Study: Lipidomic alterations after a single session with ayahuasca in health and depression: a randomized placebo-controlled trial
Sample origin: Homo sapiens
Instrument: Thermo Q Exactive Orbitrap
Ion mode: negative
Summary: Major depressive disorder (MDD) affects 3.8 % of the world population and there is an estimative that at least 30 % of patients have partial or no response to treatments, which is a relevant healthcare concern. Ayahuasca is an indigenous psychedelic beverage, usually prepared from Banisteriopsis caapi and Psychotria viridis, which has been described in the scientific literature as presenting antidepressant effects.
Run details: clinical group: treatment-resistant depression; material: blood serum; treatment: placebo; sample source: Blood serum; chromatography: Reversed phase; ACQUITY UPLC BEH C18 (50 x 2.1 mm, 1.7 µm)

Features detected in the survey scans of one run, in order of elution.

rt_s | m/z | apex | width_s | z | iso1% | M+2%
154 | 272.883 | 1.2e5 | 60 | - | - | -
154 | 550.769 | 1.1e5 | 13 | - | - | -
154 | 352.857 | 9.5e4 | 30 | - | - | -
154 | 139.023 | 8.0e4 | 30 | - | - | -
155 | 628.746 | 9.0e4 | 51 | - | - | -
156 | 194.906 | 2.4e5 | 80 | - | - | -
156 | 470.828 | 9.3e4 | 75 | - | - | -
156 | 385.236 | 8.2e4 | 4 | - | - | -
158 | 452.873 | 8.7e4 | 72 | - | - | -
158 | 231.087 | 8.0e4 | 45 | - | - | -
158 | 146.918 | 7.8e4 | 24 | - | - | -
159 | 435.861 | 1.5e5 | 75 | - | - | -
160 | 392.906 | 3.9e5 | 166 | - | - | -
160 | 141.062 | 1.6e5 | 18 | - | - | -
160 | 494.828 | 1.3e5 | 80 | - | - | -
160 | 534.820 | 1.1e5 | 50 | - | - | -
160 | 317.160 | 9.5e4 | 102 | - | - | -
160 | 371.170 | 8.2e4 | 25 | - | - | -
162 | 300.912 | 1.1e5 | 20 | - | - | -
163 | 140.972 | 1.6e5 | 19 | - | - | -
163 | 293.945 | 1.3e5 | 53 | - | - | -
163 | 172.966 | 1.1e5 | 18 | - | - | -
164 | 245.103 | 8.2e4 | 24 | - | - | -
164 | 169.936 | 7.7e4 | 6 | - | - | -
165 | 141.011 | 2.7e5 | 16 | - | - | -
166 | 205.160 | 4.7e5 | 5 | - | - | -
166 | 431.301 | 1.0e5 | 12 | - | - | -
167 | 508.813 | 2.0e5 | 58 | - | - | -
167 | 147.970 | 7.8e4 | 60 | - | - | -
168 | 275.971 | 9.4e4 | 30 | - | - | -
168 | 131.035 | 9.3e4 | 33 | - | - | -
169 | 371.868 | 2.9e5 | 69 | - | - | -
169 | 448.846 | 1.5e5 | 50 | - | - | -
169 | 140.986 | 9.7e4 | 96 | - | - | -
169 | 265.148 | 8.2e4 | 45 | - | - | -
169 | 452.294 | 8.0e4 | 15 | - | - | -
170 | 165.019 | 1.0e5 | 10 | - | - | -
171 | 146.960 | 1.7e5 | 17 | - | - | -
172 | 243.160 | 8.2e4 | 46 | - | - | -
173 | 361.236 | 4.4e5 | 7 | 1 | 21 | -
